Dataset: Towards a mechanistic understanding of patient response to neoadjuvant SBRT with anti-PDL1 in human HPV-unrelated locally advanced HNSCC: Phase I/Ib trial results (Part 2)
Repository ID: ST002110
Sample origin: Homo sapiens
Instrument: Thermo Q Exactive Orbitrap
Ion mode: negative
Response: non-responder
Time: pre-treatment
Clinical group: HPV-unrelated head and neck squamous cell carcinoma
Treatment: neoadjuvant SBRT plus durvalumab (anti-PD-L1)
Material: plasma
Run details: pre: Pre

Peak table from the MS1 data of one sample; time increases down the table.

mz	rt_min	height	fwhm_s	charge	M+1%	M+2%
271.861	4.35	6.2e3	14	-	-	-
211.849	4.36	7.1e3	19	-	-	-
126.038	4.36	5.9e3	5	-	-	-
129.018	4.38	9.0e3	10	-	-	-
214.851	4.38	7.7e3	14	-	-	-
175.888	4.38	7.3e3	9	-	-	-
130.086	4.38	5.5e3	12	-	-	-
168.077	4.38	4.4e3	4	-	-	-
272.861	4.39	1.5e4	20	-	-	-
214.949	4.39	1.3e4	28	-	-	-
294.831	4.39	1.2e4	19	-	-	-
128.009	4.39	7.1e3	19	-	-	-
521.983	4.39	6.6e3	4	-	-	-
145.024	4.39	5.8e3	4	-	-	-
171.909	4.39	5.7e3	8	-	-	-
96.983	4.39	5.4e3	5	-	-	-
352.997	4.39	5.2e3	3	-	-	-
227.201	4.39	4.9e3	5	-	-	-
163.025	4.40	6.6e3	7	-	-	-
201.077	4.40	5.7e3	4	-	-	-
506.990	4.40	5.0e3	3	-	-	-
313.053	4.40	4.7e3	5	-	-	-
161.937	4.41	5.1e3	3	-	-	-
427.024	4.41	4.8e3	5	-	-	-
172.917	4.44	6.1e3	9	-	-	-
100.014	4.45	6.8e3	8	-	-	-
106.003	4.45	5.3e3	11	-	-	-
220.887	4.45	5.2e3	5	-	-	-
180.972	4.46	6.7e3	5	-	-	-
141.922	4.46	6.4e3	9	-	-	-
197.957	4.46	5.0e3	5	-	-	-
306.857	4.46	4.8e3	5	-	-	-
166.025	4.47	5.6e3	9	-	-	-
153.041	4.47	5.4e3	5	-	-	-
365.003	4.47	4.5e3	5	-	-	-
106.016	4.47	4.4e3	6	-	-	-
180.855	4.47	5.6e3	5	-	-	-
107.037	4.47	4.6e3	4	-	-	-
96.976	4.52	1.7e4	18	-	-	-
131.045	4.52	1.1e4	6	-	-	-
115.002	4.52	7.3e3	8	-	-	-
195.854	4.52	5.9e3	3	-	-	-
144.029	4.52	5.7e3	7	-	-	-
227.201	4.52	4.9e3	7	-	-	-
149.054	4.54	4.7e3	7	-	-	-
171.909	4.55	6.1e3	21	-	-	-
189.041	4.55	4.9e3	6	-	-	-
112.026	4.56	5.9e3	8	-	-	-
94.970	4.56	5.9e3	14	-	-	-
214.846	4.56	5.7e3	5	-	-	-
129.018	4.57	8.8e3	4	-	-	-
172.889	4.57	8.7e3	27	-	-	-
198.856	4.57	6.1e3	6	-	-	-
351.013	4.57	5.6e3	7	-	-	-
220.887	4.57	5.3e3	5	-	-	-
153.867	4.57	4.0e3	4	-	-	-
126.934	4.58	4.4e3	5	-	-	-
136.897	4.60	9.8e3	14	-	-	-
129.988	4.60	5.9e3	6	-	-	-
157.024	4.60	4.2e3	4	-	-	-
172.105	4.60	3.9e3	3	-	-	-
172.917	4.61	6.7e3	7	-	-	-
368.984	4.61	6.7e3	10	-	-	-
323.028	4.61	6.1e3	13	-	-	-
88.039	4.61	5.7e3	10	-	-	-
155.946	4.61	5.6e3	4	-	-	-
76.957	4.61	4.6e3	7	-	-	-
239.078	4.61	4.5e3	3	-	-	-
203.057	4.62	5.0e3	20	-	-	-
200.858	4.62	4.3e3	3	-	-	-
180.077	4.63	6.5e3	12	-	-	-
209.067	4.63	5.7e3	21	-	-	-
156.056	4.63	5.1e3	7	-	-	-
153.041	4.63	4.8e3	7	-	-	-
125.023	4.63	4.5e3	4	-	-	-
202.073	4.65	5.1e3	8	-	-	-
131.045	4.66	9.5e3	17	-	-	-
185.154	4.66	4.3e3	4	-	-	-
173.056	4.67	6.2e3	7	-	-	-
183.066	4.67	5.6e3	7	-	-	-
174.040	4.67	5.0e3	5	-	-	-
185.056	4.67	4.5e3	7	-	-	-
181.072	4.67	4.4e3	5	-	-	-
153.867	4.68	6.7e3	7	-	-	-
352.997	4.68	6.2e3	17	-	-	-
168.988	4.68	5.0e3	3	-	-	-
144.029	4.68	6.0e3	6	-	-	-
369.005	4.68	5.7e3	6	-	-	-
125.059	4.68	5.6e3	9	-	-	-
107.037	4.68	5.4e3	10	-	-	-
79.016	4.68	4.4e3	6	-	-	-
184.915	4.69	5.1e3	5	-	-	-
111.044	4.69	5.1e3	5	-	-	-
117.019	4.70	7.4e3	14	-	-	-
116.070	4.70	6.2e3	5	-	-	-
135.038	4.70	5.3e3	10	-	-	-
165.077	4.71	5.3e3	9	-	-	-
149.060	4.71	4.7e3	5	-	-	-
214.846	4.71	4.4e3	5	-	-	-
131.035	4.72	1.6e4	6	-	-	-
129.018	4.72	8.9e3	9	-	-	-
141.019	4.72	6.6e3	14	-	-	-
137.071	4.72	6.3e3	5	-	-	-
198.856	4.72	5.8e3	17	-	-	-
334.797	4.72	5.0e3	2	-	-	-
88.039	4.72	6.6e3	8	-	-	-
96.983	4.72	6.6e3	8	-	-	-
115.002	4.72	6.6e3	11	-	-	-
161.082	4.72	6.5e3	4	-	-	-
126.038	4.72	6.1e3	17	-	-	-
163.025	4.72	6.1e3	5	-	-	-
87.027	4.72	5.8e3	5	-	-	-
114.988	4.72	5.5e3	11	-	-	-
119.946	4.76	4.1e3	3	-	-	-
270.860	4.78	4.0e3	4	-	-	-
147.055	4.78	5.4e3	9	-	-	-
124.003	4.78	4.6e3	11	-	-	-
198.851	4.78	4.4e3	3	-	-	-
98.043	4.78	3.8e3	8	-	-	-
154.927	4.79	5.6e3	2	-	-	-
201.077	4.79	5.0e3	5	-	-	-
93.044	4.79	4.3e3	5	-	-	-
139.075	4.79	4.0e3	4	-	-	-
183.933	4.79	3.7e3	3	-	-	-
88.987	4.80	1.4e5	16	-	-	-
158.126	4.80	6.0e3	7	-	-	-
243.909	4.80	5.6e3	19	-	-	-
141.923	4.80	5.3e3	6	-	-	-
173.056	4.80	4.7e3	8	-	-	-
133.922	4.80	4.7e3	6	-	-	-
168.988	4.80	4.5e3	6	-	-	-
131.035	4.81	1.6e4	4	-	-	-
130.058	4.81	4.7e3	15	-	-	-
87.027	4.81	4.3e3	5	-	-	-
135.066	4.83	4.8e3	4	-	-	-
76.957	4.83	5.9e3	15	-	-	-
76.002	4.83	4.6e3	10	-	-	-
149.060	4.83	4.5e3	6	-	-	-
153.091	4.84	5.8e3	4	-	-	-
158.046	4.87	5.3e3	6	-	-	-
115.002	4.88	5.9e3	8	-	-	-
130.956	4.88	4.3e3	7	-	-	-
285.989	4.88	3.9e3	5	-	-	-
141.019	4.89	6.3e3	4	-	-	-
190.954	4.89	5.1e3	10	-	-	-
125.059	4.89	4.3e3	5	-	-	-
133.998	4.89	4.9e3	11	-	-	-
93.019	4.89	4.7e3	6	-	-	-
126.864	4.89	4.4e3	3	-	-	-
313.826	4.89	4.4e3	4	-	-	-
232.921	4.90	5.7e3	5	-	-	-
153.041	4.90	4.9e3	9	-	-	-
340.000	4.91	4.5e3	4	-	-	-
116.070	4.92	5.1e3	3	-	-	-
143.007	4.92	3.9e3	2	-	-	-
154.050	4.93	3.7e3	5	-	-	-
98.043	4.94	4.9e3	3	-	-	-
123.901	4.95	5.2e3	3	-	-	-
109.022	4.95	4.9e3	4	-	-	-
93.044	4.97	4.3e3	2	-	-	-
